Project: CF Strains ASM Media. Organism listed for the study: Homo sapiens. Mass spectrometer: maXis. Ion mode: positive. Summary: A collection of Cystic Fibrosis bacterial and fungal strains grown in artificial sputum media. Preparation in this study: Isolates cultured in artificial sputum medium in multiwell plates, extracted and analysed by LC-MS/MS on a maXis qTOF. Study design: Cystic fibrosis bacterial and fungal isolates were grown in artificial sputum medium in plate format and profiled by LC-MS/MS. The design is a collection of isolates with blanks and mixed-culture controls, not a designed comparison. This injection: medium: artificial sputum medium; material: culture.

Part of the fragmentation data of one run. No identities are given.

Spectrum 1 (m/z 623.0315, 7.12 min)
  125.9955[15]
  168.0026[15]
  179.1220[16]
  224.2178[20]
  242.2842[17]
  257.0289[15]
  265.0103[32]
  283.0198[20]
  287.9464[17]
  326.3216[15]
  337.2452[16]
  341.3140[16]
  350.1243[15]
  378.9634[16]
  381.1995[15]
  431.9919[15]
  443.2570[21]
  461.2682[16]
  475.9968[16]
  477.9853[15]
  540.0021[59]
  623.0323[100]

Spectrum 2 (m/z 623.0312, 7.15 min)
  121.0993[10]
  131.0066[9]
  240.9275[8]
  274.9279[9]
  303.2234[11]
  321.2383[100]
  322.2432[37]
  323.2465[15]
  329.3770[9]
  331.9567[9]
  333.1687[10]
  355.2045[11]
  395.9791[10]
  413.9846[14]
  430.2413[9]
  455.9981[15]
  475.9910[9]
  477.9896[17]
  478.9956[10]
  540.0051[23]
  619.3763[9]
  623.0319[44]

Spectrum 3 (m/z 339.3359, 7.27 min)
  92.9867[24]
  130.0710[17]
  158.0600[38]
  158.0806[20]
  159.0686[100]
  162.0536[35]
  171.0683[16]
  172.0770[52]
  173.0844[33]
  174.0529[22]
  175.0614[20]
  176.0702[37]
  186.0954[36]
  188.0727[36]
  196.0770[18]
  212.1086[46]
  224.1016[27]
  228.1429[20]
  230.1138[17]
  260.1711[18]
  270.1795[21]
  298.2369[17]

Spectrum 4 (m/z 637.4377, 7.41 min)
  133.0854[9]
  143.1122[9]
  147.0797[9]
  163.8711[12]
  225.1087[14]
  264.2560[10]
  277.2470[9]
  283.2836[10]
  297.2527[10]
  297.2870[11]
  323.3087[9]
  339.2011[12]
  341.2074[100]
  342.2111[44]
  345.2983[12]
  353.2446[8]
  375.1984[12]
  391.2943[12]
  486.3194[9]
  489.3224[10]
  505.9285[9]
  634.4077[10]

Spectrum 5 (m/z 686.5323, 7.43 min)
  123.0455[12]
  133.0923[18]
  149.1312[12]
  184.0772[16]
  227.0995[10]
  234.9366[15]
  263.1328[11]
  281.2432[13]
  319.2204[45]
  335.0114[12]
  356.1386[14]
  369.1743[11]
  371.1799[17]
  389.2320[12]
  389.3115[46]
  390.2983[100]
  391.3008[26]
  392.3198[25]
  393.2709[11]
  469.0419[12]
  483.9334[11]
  546.3700[11]

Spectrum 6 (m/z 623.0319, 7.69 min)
  149.0970[16]
  205.9944[17]
  239.2367[14]
  261.1253[26]
  263.1679[14]
  289.9410[20]
  290.9392[15]
  331.9481[18]
  350.8498[18]
  393.9719[19]
  416.9795[16]
  459.2770[15]
  477.8518[14]
  477.9862[28]
  478.9909[16]
  540.0026[36]
  540.0710[16]
  547.1827[15]
  555.9782[16]
  558.0195[24]
  620.4387[23]
  623.0352[100]

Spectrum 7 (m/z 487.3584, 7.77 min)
  84.0790[13]
  124.9888[14]
  212.9391[9]
  262.1916[10]
  279.1895[8]
  341.8821[16]
  343.2066[7]
  344.2053[7]
  346.3254[7]
  355.9579[9]
  362.8769[7]
  367.1190[12]
  395.2713[9]
  407.2606[10]
  419.2214[9]
  427.2736[10]
  449.2063[6]
  454.3780[10]
  485.2320[10]
  485.2758[9]
  485.3503[8]
  487.3611[100]

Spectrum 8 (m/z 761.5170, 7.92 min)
  184.0748[17]
  185.0796[3]
  233.1132[34]
  234.1161[2]
  280.3038[2]
  291.2380[2]
  301.2162[3]
  302.2189[2]
  348.2227[2]
  361.2341[2]
  381.2618[100]
  382.2652[42]
  383.2641[13]
  389.1975[3]
  392.3104[4]
  401.2669[7]
  402.2738[7]
  403.2422[17]
  404.2461[3]
  405.2915[3]
  583.9000[3]
  617.4989[3]

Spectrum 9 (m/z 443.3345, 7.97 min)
  99.0812[4]
  149.0922[7]
  171.0735[4]
  175.0167[4]
  182.9492[6]
  210.1637[3]
  223.1801[4]
  233.1240[7]
  246.1391[4]
  259.1077[5]
  261.1243[4]
  284.2612[4]
  287.1508[5]
  333.1834[4]
  334.1566[4]
  343.1001[6]
  343.3137[6]
  351.2745[5]
  369.0720[3]
  405.2816[6]
  443.3342[100]

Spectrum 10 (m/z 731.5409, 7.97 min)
  86.0978[3]
  125.0023[3]
  184.0735[34]
  185.0795[3]
  211.1331[3]
  311.3264[3]
  322.3014[3]
  353.2631[3]
  370.3409[3]
  374.2685[3]
  377.1730[3]
  377.2672[100]
  378.2207[3]
  378.2674[32]
  379.2753[8]
  381.2599[44]
  399.2932[3]
  427.2083[3]
  437.2381[2]
  590.5662[3]
  591.5402[6]
  633.4464[3]

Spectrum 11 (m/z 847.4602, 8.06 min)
  142.9503[9]
  159.1118[9]
  184.0740[28]
  248.2109[10]
  258.8131[11]
  376.8684[9]
  377.2664[100]
  378.2705[15]
  380.1518[9]
  401.3252[10]
  471.3858[8]
  491.2010[9]
  495.2935[8]
  498.2575[9]
  569.2124[10]
  589.4841[10]
  661.6306[10]
  662.6183[14]
  663.6218[10]
  671.4108[9]
  732.4460[8]
  808.4611[9]

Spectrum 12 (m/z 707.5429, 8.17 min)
  120.9726[5]
  148.0576[8]
  184.0698[11]
  186.0706[8]
  205.9146[7]
  231.0798[6]
  248.2425[5]
  349.2210[6]
  365.2661[100]
  366.2683[59]
  367.2601[6]
  370.0503[6]
  377.2587[6]
  405.1817[6]
  415.0685[6]
  456.2533[6]
  550.1489[6]
  562.4466[5]
  563.5078[6]
  565.5547[6]
  566.1298[6]
  606.5452[6]

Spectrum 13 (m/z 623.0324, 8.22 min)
  128.9604[20]
  264.2676[46]
  269.9413[18]
  274.9350[18]
  286.1784[19]
  289.9393[18]
  289.9899[18]
  305.9035[18]
  311.9548[18]
  333.9535[17]
  339.2928[17]
  353.9642[18]
  370.1654[17]
  393.9769[28]
  475.9902[18]
  477.9884[34]
  540.0069[78]
  541.0170[38]
  558.0101[22]
  559.0208[18]
  601.1156[19]
  623.0326[100]

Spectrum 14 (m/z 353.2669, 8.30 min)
  126.0311[9]
  148.0842[11]
  153.8627[12]
  158.0530[10]
  159.0677[17]
  171.9534[11]
  172.0237[10]
  172.0782[100]
  173.0801[12]
  186.0938[10]
  214.1214[17]
  228.1369[11]
  256.1722[9]
  270.1827[8]
  277.1408[9]
  282.1803[10]
  294.2919[11]
  296.2149[11]
  298.2295[8]
  313.2056[13]
  321.3206[8]
  333.2849[13]

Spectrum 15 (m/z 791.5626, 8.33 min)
  61.9498[14]
  68.9212[12]
  94.1076[13]
  95.0850[15]
  99.1169[14]
  184.0742[100]
  186.0769[14]
  257.0990[12]
  265.2521[11]
  313.2867[15]
  314.2937[12]
  328.3499[15]
  341.3146[16]
  345.2465[14]
  346.9439[12]
  353.2686[14]
  402.2660[14]
  407.2756[25]
  408.2813[16]
  461.2859[12]
  465.0093[15]
  605.5561[15]

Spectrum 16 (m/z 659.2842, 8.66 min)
  93.0729[13]
  117.0991[10]
  136.0598[14]
  250.9619[12]
  262.2462[13]
  278.2105[10]
  282.1400[13]
  313.0259[11]
  321.1885[11]
  379.2869[10]
  431.2726[10]
  439.2140[11]
  495.2662[11]
  518.4971[10]
  573.5981[10]
  585.2541[12]
  607.4070[15]
  621.0642[10]
  639.3207[11]
  643.3198[12]
  657.1985[10]
  659.2879[100]

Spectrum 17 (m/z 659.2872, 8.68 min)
  89.0593[8]
  94.0729[10]
  111.1202[10]
  147.1110[8]
  148.0358[11]
  162.0769[8]
  184.0694[10]
  271.1377[7]
  286.1916[8]
  288.1948[10]
  312.7098[9]
  376.4329[8]
  394.3199[10]
  411.2139[9]
  439.2023[9]
  439.2689[8]
  495.2632[10]
  519.4488[9]
  525.1821[10]
  559.3395[9]
  641.6276[8]
  659.2914[100]

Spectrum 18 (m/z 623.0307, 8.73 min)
  177.1635[23]
  184.9522[21]
  204.7890[22]
  237.2266[21]
  264.2672[75]
  265.2739[21]
  282.2759[28]
  283.2628[25]
  285.0521[23]
  288.2122[22]
  291.9364[21]
  331.9493[26]
  368.2621[25]
  395.9585[21]
  475.9883[35]
  477.9888[68]
  540.0013[44]
  541.0051[32]
  559.0515[24]
  604.5869[45]
  620.5079[28]
  623.0312[100]

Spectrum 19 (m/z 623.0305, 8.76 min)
  77.9976[38]
  116.0389[31]
  181.0449[29]
  246.9752[29]
  252.2671[29]
  253.2753[27]
  264.2685[100]
  289.9511[29]
  293.2626[28]
  413.9799[29]
  415.9647[33]
  455.9934[43]
  474.7708[32]
  475.9886[45]
  477.9926[40]
  537.0230[30]
  540.0093[100]
  540.0738[30]
  541.0046[58]
  558.0152[60]
  619.5341[31]
  623.0320[77]

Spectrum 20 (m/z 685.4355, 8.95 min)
  96.0926[5]
  118.0542[5]
  149.1286[4]
  165.1586[5]
  184.0764[7]
  221.1210[5]
  257.2935[5]
  295.1144[5]
  302.2185[5]
  311.1160[5]
  341.2175[5]
  354.2950[4]
  401.0110[4]
  410.3759[4]
  447.2961[4]
  547.4619[6]
  548.4789[5]
  552.3237[5]
  567.7343[5]
  643.5777[5]
  666.6965[4]
  685.4342[100]

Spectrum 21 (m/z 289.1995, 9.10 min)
  82.0068[5]
  104.0505[8]
  130.0635[9]
  146.0593[9]
  147.0689[19]
  148.0715[5]
  174.0546[8]
  175.0640[100]
  175.0913[6]
  176.0692[25]
  177.0661[5]
  187.0573[7]
  188.0717[27]
  189.0731[7]
  190.0901[5]
  193.0741[5]
  198.0947[5]
  200.0749[5]
  202.0904[11]
  259.9628[6]
  287.1813[8]
  289.2000[21]

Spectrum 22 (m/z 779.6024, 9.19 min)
  86.1199[8]
  116.0818[6]
  182.9813[6]
  184.0736[14]
  185.0955[7]
  346.7102[7]
  358.0423[6]
  358.3057[7]
  362.9791[6]
  381.2982[20]
  382.2981[8]
  385.2030[6]
  401.8788[6]
  403.2109[6]
  421.2920[100]
  422.2965[39]
  422.3682[6]
  423.2998[9]
  431.0745[7]
  582.3579[7]
  591.5255[8]
  758.7155[7]

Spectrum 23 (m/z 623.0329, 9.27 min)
  152.8315[27]
  184.0739[28]
  252.2687[45]
  264.2710[100]
  265.2746[43]
  282.2762[36]
  290.9294[26]
  306.8708[24]
  310.1773[25]
  333.9620[28]
  393.9739[35]
  415.2389[23]
  415.9695[24]
  425.0133[23]
  477.9904[32]
  478.9966[24]
  540.0086[89]
  558.0297[28]
  604.5970[33]
  620.4851[24]
  621.4208[29]
  623.0347[62]

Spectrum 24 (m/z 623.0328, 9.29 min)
  121.0033[20]
  175.1141[25]
  184.0749[19]
  184.8903[19]
  233.9625[21]
  252.2735[23]
  264.2696[69]
  264.3044[28]
  265.2723[38]
  279.1999[21]
  282.2764[44]
  423.2896[21]
  457.1965[21]
  536.1769[21]
  539.9992[28]
  540.0734[22]
  586.5856[28]
  604.6050[37]
  605.6108[44]
  619.3542[20]
  620.3649[24]
  623.0327[100]

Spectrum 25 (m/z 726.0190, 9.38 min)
  87.0429[16]
  104.1220[16]
  117.0901[24]
  175.1374[44]
  184.0710[38]
  215.1494[20]
  233.1735[28]
  262.1722[17]
  271.2062[20]
  291.2174[25]
  302.2164[18]
  316.2204[16]
  367.3360[16]
  388.1974[17]
  389.7734[15]
  607.3884[19]
  663.4530[23]
  665.4748[18]
  670.3244[15]
  685.4362[100]
  686.4407[68]
  687.4402[21]

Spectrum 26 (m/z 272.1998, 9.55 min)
  116.9531[11]
  118.0650[12]
  130.0671[26]
  133.0533[13]
  145.0952[11]
  146.0593[19]
  147.0677[35]
  156.0826[11]
  159.0674[29]
  160.0750[21]
  167.9756[12]
  172.0774[18]
  174.0793[14]
  175.0636[100]
  176.0719[12]
  176.9365[12]
  177.0688[12]
  184.0734[26]
  186.0576[36]
  188.0723[43]
  198.0892[20]
  207.1174[14]

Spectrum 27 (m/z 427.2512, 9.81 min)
  140.9017[21]
  160.1035[18]
  179.0002[100]
  179.9995[18]
  180.9765[40]
  192.9742[27]
  194.9956[43]
  196.9757[32]
  197.0129[38]
  198.9885[38]
  210.9920[51]
  213.0062[65]
  214.9848[54]
  228.9999[66]
  230.9765[18]
  247.0643[32]
  248.0621[26]
  261.0798[21]
  263.0598[23]
  265.0711[23]
  281.0693[31]
  427.2515[22]

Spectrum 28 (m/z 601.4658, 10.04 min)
  106.0704[9]
  123.1160[12]
  151.1602[10]
  157.0453[11]
  208.1343[10]
  258.9768[8]
  261.1535[8]
  282.2776[13]
  291.1906[9]
  293.2021[9]
  334.3060[11]
  336.2569[8]
  361.1606[10]
  425.3168[10]
  461.3461[8]
  488.3690[10]
  493.8446[8]
  516.5177[9]
  565.3503[9]
  598.4771[9]
  599.4575[8]
  601.4677[100]

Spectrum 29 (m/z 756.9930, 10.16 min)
  87.0441[20]
  145.0866[7]
  157.1098[8]
  158.1166[7]
  184.0740[100]
  185.0794[13]
  200.1216[20]
  203.1260[13]
  206.1456[8]
  229.1430[10]
  233.1724[11]
  259.1780[8]
  260.1582[7]
  261.1695[12]
  399.2474[9]
  417.2377[9]
  617.5364[9]
  661.5990[10]
  697.4713[8]
  739.6140[7]
  754.5309[10]
  756.9907[21]

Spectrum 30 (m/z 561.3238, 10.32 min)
  120.1060[9]
  123.0805[8]
  124.0903[9]
  208.8916[10]
  251.0500[9]
  281.2936[19]
  282.2777[100]
  289.0804[8]
  299.3047[16]
  309.3238[32]
  310.3089[83]
  310.3729[10]
  327.3405[14]
  361.3902[8]
  364.1671[9]
  416.3243[9]
  419.2390[9]
  515.3170[11]
  546.3920[9]
  559.3853[27]
  559.5217[10]
  561.3257[41]

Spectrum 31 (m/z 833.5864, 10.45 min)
  99.0831[24]
  117.0924[66]
  118.0929[18]
  128.0879[18]
  155.1103[20]
  157.1037[18]
  175.1324[100]
  184.0719[31]
  186.1237[63]
  215.1481[47]
  233.1742[37]
  270.7153[18]
  273.1879[20]
  291.2118[30]
  293.2048[22]
  301.2065[18]
  313.1912[19]
  320.7291[19]
  349.2621[23]
  397.7678[19]
  689.6511[22]
  831.6180[21]

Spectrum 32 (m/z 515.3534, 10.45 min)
  100.0451[24]
  159.1218[27]
  218.9211[19]
  219.0475[18]
  230.2462[24]
  251.0484[20]
  256.2642[18]
  257.2644[19]
  258.1437[18]
  259.1137[18]
  259.1585[24]
  281.8629[23]
  285.2604[18]
  307.1093[18]
  309.1202[18]
  363.1718[42]
  363.7823[21]
  376.9763[20]
  478.3424[18]
  513.4132[20]
  513.4286[28]
  515.3561[100]

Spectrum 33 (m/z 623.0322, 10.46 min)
  119.9013[21]
  125.9908[23]
  157.1171[21]
  212.1594[20]
  252.2718[21]
  264.2701[100]
  265.2674[32]
  282.2769[41]
  283.2830[29]
  331.9568[26]
  332.1171[22]
  338.3077[20]
  363.7520[19]
  475.9986[38]
  524.9900[21]
  540.0056[37]
  558.0112[30]
  606.6291[22]
  619.3739[26]
  620.5193[21]
  621.3625[27]
  623.0301[80]

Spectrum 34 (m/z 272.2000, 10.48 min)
  130.0664[12]
  146.0615[18]
  147.0659[40]
  148.0911[10]
  158.0602[10]
  159.0681[36]
  160.0761[12]
  162.0613[11]
  172.0749[32]
  173.0783[11]
  175.0630[100]
  184.0782[42]
  185.0824[17]
  186.0552[29]
  186.0846[17]
  188.0710[46]
  189.1113[11]
  198.0914[10]
  199.1010[17]
  251.8282[11]
  270.1814[14]
  272.2000[50]

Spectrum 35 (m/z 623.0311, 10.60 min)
  99.0852[21]
  157.1198[16]
  218.9155[15]
  249.2206[16]
  264.2692[49]
  268.3008[18]
  282.2810[30]
  370.3486[16]
  423.2117[16]
  452.3383[16]
  540.0040[19]
  586.5825[17]
  593.0422[17]
  600.7933[16]
  604.6028[32]
  605.6057[18]
  619.3677[28]
  619.4428[16]
  620.3744[26]
  620.4707[16]
  620.5936[20]
  623.0302[100]

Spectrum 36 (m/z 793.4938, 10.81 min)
  137.1077[21]
  166.1307[16]
  184.0732[28]
  185.0659[17]
  188.0688[15]
  193.0077[17]
  195.0095[17]
  203.1286[14]
  241.2146[19]
  260.1621[21]
  293.0553[18]
  390.3076[16]
  451.2733[17]
  491.3379[19]
  506.2365[13]
  540.3778[15]
  562.1965[18]
  577.5186[14]
  605.5481[16]
  615.5192[17]
  789.5570[14]
  793.4943[100]

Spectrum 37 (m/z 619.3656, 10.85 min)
  115.0730[26]
  168.0010[22]
  192.1413[21]
  235.1249[25]
  248.1674[23]
  264.2690[48]
  265.2646[23]
  292.9120[23]
  363.3463[26]
  373.9795[29]
  413.9872[21]
  430.7524[21]
  456.0062[21]
  456.9915[21]
  477.9887[25]
  540.0030[50]
  559.5078[25]
  580.9817[23]
  596.4055[22]
  616.4850[40]
  616.5245[26]
  619.3665[100]

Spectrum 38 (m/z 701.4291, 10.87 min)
  111.1200[7]
  175.1427[7]
  184.0749[61]
  195.1121[8]
  260.1618[7]
  264.2702[7]
  265.2624[6]
  319.2178[8]
  414.2825[7]
  456.9109[7]
  499.2562[10]
  520.5087[7]
  588.5623[7]
  605.5469[7]
  616.5592[6]
  643.0881[7]
  645.2723[7]
  657.4786[6]
  662.5497[6]
  698.4576[7]
  699.4545[9]
  701.4310[100]

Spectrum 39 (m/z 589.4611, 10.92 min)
  79.0687[12]
  101.0598[12]
  117.0928[18]
  144.0744[13]
  260.0396[11]
  260.1724[14]
  265.0351[8]
  269.2979[10]
  282.2304[11]
  283.2766[13]
  306.1326[11]
  310.3123[15]
  310.3520[10]
  322.3048[8]
  346.2184[11]
  351.2557[9]
  382.9750[8]
  417.1850[8]
  501.3598[10]
  531.3039[9]
  587.4118[8]
  587.5439[100]

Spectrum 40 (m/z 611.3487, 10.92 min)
  87.0485[7]
  88.0734[8]
  115.0774[9]
  121.1060[10]
  137.1310[8]
  177.0898[8]
  263.1956[13]
  313.1802[100]
  314.2301[9]
  328.1661[7]
  333.9312[7]
  371.2403[10]
  468.9896[7]
  553.2910[7]
  553.3896[42]
  554.3918[15]
  555.4031[10]
  567.9519[7]
  568.3641[7]
  608.4818[8]
  609.3404[18]
  611.3472[8]

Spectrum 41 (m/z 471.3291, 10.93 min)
  101.9831[7]
  105.0694[11]
  143.9933[10]
  188.1588[5]
  205.8062[13]
  231.1794[9]
  249.0574[8]
  274.1804[7]
  312.3232[11]
  329.1066[6]
  361.7950[12]
  381.7855[7]
  426.3334[12]
  427.2245[8]
  427.2697[12]
  427.3930[11]
  428.9396[7]
  429.3349[6]
  469.3367[7]
  471.3299[100]

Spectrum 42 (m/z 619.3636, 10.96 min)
  80.9463[18]
  97.0634[20]
  175.1850[22]
  195.0123[18]
  235.1618[21]
  264.2681[16]
  309.2009[16]
  313.1815[31]
  314.1820[16]
  336.2309[19]
  382.2634[16]
  475.3347[15]
  497.2777[19]
  500.3810[21]
  549.5054[16]
  553.3857[39]
  554.3950[22]
  557.4930[18]
  572.4470[14]
  615.5878[15]
  617.4468[14]
  619.3669[100]

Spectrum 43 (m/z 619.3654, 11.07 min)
  149.0605[32]
  158.9717[31]
  177.0923[29]
  237.1473[33]
  264.2666[31]
  287.9460[29]
  295.1620[32]
  315.1891[31]
  339.0359[34]
  351.9525[33]
  413.9794[71]
  477.9850[33]
  481.4213[29]
  553.3748[34]
  573.3571[65]
  574.3507[68]
  614.8776[34]
  616.2634[31]
  616.4850[32]
  617.3927[40]
  617.5923[34]
  619.3588[100]

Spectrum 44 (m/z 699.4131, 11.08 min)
  80.9535[10]
  85.1010[10]
  87.0503[9]
  107.0839[6]
  175.1350[7]
  184.0738[14]
  187.0751[7]
  253.0478[7]
  261.1755[8]
  296.8001[7]
  328.3136[6]
  359.0287[7]
  443.2731[6]
  475.3302[7]
  512.2743[7]
  539.3339[8]
  577.5110[6]
  591.3970[6]
  641.5057[6]
  696.5152[6]
  697.4591[6]
  699.4149[100]

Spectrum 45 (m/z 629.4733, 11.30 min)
  79.9247[11]
  97.0986[15]
  125.0910[12]
  145.0996[12]
  158.9638[10]
  161.1138[12]
  172.1356[10]
  177.1160[10]
  220.2200[13]
  303.2349[13]
  304.2534[11]
  313.3423[14]
  317.2073[34]
  317.8235[9]
  318.2049[12]
  352.2693[9]
  373.2322[35]
  375.2453[11]
  539.3564[13]
  563.4691[12]
  623.4390[10]
  629.4738[100]

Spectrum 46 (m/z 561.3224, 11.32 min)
  174.0498[16]
  262.9448[17]
  282.2800[17]
  306.2884[19]
  310.3116[15]
  323.2647[14]
  325.3123[15]
  328.3382[13]
  344.7654[14]
  434.3114[17]
  457.2758[14]
  460.1964[18]
  515.3100[16]
  519.1257[13]
  525.3354[18]
  551.8271[19]
  552.0652[15]
  557.8391[13]
  558.3839[17]
  559.3814[100]
  559.5159[88]
  561.3231[84]

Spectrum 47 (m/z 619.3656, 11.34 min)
  121.0991[21]
  165.1632[28]
  191.2384[32]
  191.9565[25]
  223.1320[20]
  224.9797[23]
  235.2009[20]
  260.1992[24]
  264.2666[24]
  264.2939[23]
  283.2793[20]
  331.9556[22]
  456.9910[20]
  479.0071[23]
  515.3146[23]
  540.0214[35]
  558.0009[25]
  573.3518[27]
  575.3638[22]
  616.2524[24]
  616.5880[26]
  619.3680[100]

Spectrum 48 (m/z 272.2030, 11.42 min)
  87.0337[10]
  107.0604[17]
  109.1032[9]
  130.0640[11]
  146.0624[15]
  148.0891[23]
  159.0673[51]
  162.0618[9]
  168.0832[9]
  169.0789[11]
  172.0752[18]
  175.0627[100]
  176.0741[12]
  184.0753[43]
  185.0857[9]
  186.0577[19]
  188.0704[18]
  189.0905[10]
  191.0603[9]
  199.0936[10]
  216.1012[9]
  272.2003[29]

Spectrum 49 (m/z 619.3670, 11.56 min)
  141.1288[16]
  147.0894[12]
  167.0880[12]
  173.0580[14]
  185.1446[13]
  258.9257[12]
  269.9316[12]
  329.2298[13]
  339.3625[12]
  396.0274[13]
  413.9722[13]
  455.9906[14]
  471.2445[12]
  478.0002[20]
  490.1630[14]
  540.0192[13]
  559.5047[14]
  574.3520[14]
  577.4528[13]
  583.3096[14]
  617.4645[14]
  619.3655[100]

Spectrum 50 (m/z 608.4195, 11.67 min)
  127.1537[12]
  157.0872[12]
  162.1425[11]
  185.1331[13]
  203.1227[10]
  204.9798[10]
  229.1405[11]
  261.1721[10]
  312.2596[10]
  314.3002[12]
  337.2847[10]
  362.1500[12]
  475.2909[9]
  562.3797[10]
  591.4951[9]
  602.7673[10]
  605.4062[12]
  605.4644[14]
  605.5280[10]
  606.3304[10]
  606.4741[11]
  608.4199[100]

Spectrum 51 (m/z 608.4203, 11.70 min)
  106.9688[4]
  169.1653[5]
  216.9171[4]
  260.1679[4]
  280.2270[5]
  282.2706[4]
  297.2800[4]
  304.9791[4]
  310.8741[5]
  313.2737[12]
  320.2776[4]
  372.2062[4]
  399.2376[4]
  407.3974[4]
  409.2732[5]
  495.2852[5]
  530.7360[5]
  588.8767[4]
  591.5134[5]
  606.4834[4]
  606.6691[5]
  608.4185[100]

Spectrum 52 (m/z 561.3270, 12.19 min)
  97.1087[13]
  124.1217[10]
  139.0678[12]
  140.9589[11]
  188.9289[9]
  220.9736[14]
  306.9302[10]
  310.3145[12]
  325.3204[17]
  336.3264[10]
  435.8808[13]
  463.8090[11]
  468.7969[11]
  492.9883[9]
  515.3275[22]
  516.3205[9]
  541.5396[9]
  558.3865[12]
  558.4663[13]
  559.3762[70]
  559.5150[68]
  561.3263[100]

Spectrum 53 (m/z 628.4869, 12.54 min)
  158.9637[7]
  165.0101[8]
  260.1770[6]
  264.2660[10]
  288.1987[8]
  295.1616[9]
  340.7726[5]
  360.9932[8]
  387.2654[7]
  494.1125[7]
  548.9780[8]
  551.9022[6]
  560.4247[7]
  560.4980[100]
  560.7495[6]
  560.8624[6]
  561.5031[44]
  562.5076[20]
  563.5160[6]
  563.5773[5]
  604.4079[6]
  626.3081[8]

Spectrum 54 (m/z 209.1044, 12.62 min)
  53.9060[7]
  83.0635[10]
  91.0516[10]
  125.0707[15]
  128.0593[13]
  143.0745[8]
  150.0679[100]
  168.0688[21]
  196.0610[11]

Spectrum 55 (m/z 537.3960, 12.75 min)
  81.0715[1]
  86.0812[1]
  91.0095[1]
  93.0653[1]
  95.0897[1]
  109.1010[1]
  121.1059[1]
  146.0471[1]
  252.2679[1]
  264.2680[25]
  265.2723[4]
  279.2428[1]
  282.2761[7]
  283.2785[2]
  299.3088[1]
  311.2917[1]
  332.7407[1]
  369.2041[3]
  384.1039[1]
  515.3383[1]
  535.8588[1]
  537.3958[100]

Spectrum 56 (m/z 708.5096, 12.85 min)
  120.9724[12]
  175.1322[10]
  299.9451[12]
  307.1100[8]
  439.2002[8]
  475.2821[9]
  495.2649[84]
  496.2668[37]
  534.6763[8]
  551.3264[100]
  552.3312[40]
  552.4069[9]
  553.3372[15]
  591.5297[9]
  593.4044[8]
  607.3958[99]
  608.3942[46]
  623.0322[12]
  639.4963[14]
  663.4509[58]
  664.4520[43]
  665.4597[23]

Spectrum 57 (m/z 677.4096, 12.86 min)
  300.2895[3]
  337.1423[3]
  439.2036[13]
  440.2054[4]
  446.1106[3]
  495.2654[98]
  496.2680[29]
  496.3568[3]
  539.2410[3]
  551.3286[96]
  551.4271[4]
  552.3323[23]
  552.3973[3]
  605.5817[3]
  607.3895[100]
  607.4622[9]
  608.3918[28]
  663.3429[3]
  663.4504[72]
  664.4529[19]
  675.4579[3]
  677.4094[16]

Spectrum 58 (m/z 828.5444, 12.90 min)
  117.0692[9]
  124.0866[35]
  125.0722[15]
  163.0959[12]
  163.9881[14]
  164.1088[11]
  165.1128[15]
  166.0976[100]
  166.1269[14]
  167.0994[9]
  167.1257[16]
  168.1224[9]
  170.1570[9]
  200.8601[11]
  261.1693[10]
  289.1958[10]
  537.3907[10]
  605.5535[9]
  662.2848[11]
  685.4357[12]
  686.4476[9]
  702.4154[9]

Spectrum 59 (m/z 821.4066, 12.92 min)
  90.9754[11]
  131.0362[16]
  133.8799[12]
  156.1073[11]
  156.1375[17]
  157.1447[10]
  158.0938[12]
  158.1891[14]
  161.1116[16]
  162.0996[15]
  163.0983[11]
  184.0775[18]
  269.3110[18]
  427.5122[13]
  473.2697[11]
  639.4791[16]
  685.4333[100]
  685.5389[14]
  685.6089[13]
  686.4389[46]
  736.9995[12]
  753.4143[16]

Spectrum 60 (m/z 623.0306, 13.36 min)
  212.1911[28]
  245.9734[31]
  263.2545[23]
  269.9391[26]
  277.8921[24]
  283.2561[24]
  289.9453[30]
  294.1312[26]
  309.9489[37]
  340.3141[23]
  371.1401[26]
  393.9782[70]
  415.9712[31]
  416.9692[25]
  475.9896[33]
  476.2055[28]
  477.9925[55]
  540.0018[38]
  553.6221[24]
  558.0110[79]
  576.0187[25]
  623.0319[100]

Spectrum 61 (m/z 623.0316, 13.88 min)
  204.9729[18]
  289.9468[20]
  331.9519[22]
  351.9661[14]
  352.9398[12]
  354.9164[12]
  373.9691[18]
  393.9724[16]
  399.0272[13]
  413.9839[21]
  414.9693[15]
  455.9899[17]
  457.9915[20]
  475.9957[30]
  477.9933[44]
  540.0104[68]
  540.0804[15]
  541.0181[13]
  558.0206[27]
  568.3123[13]
  621.5159[12]
  623.0311[100]
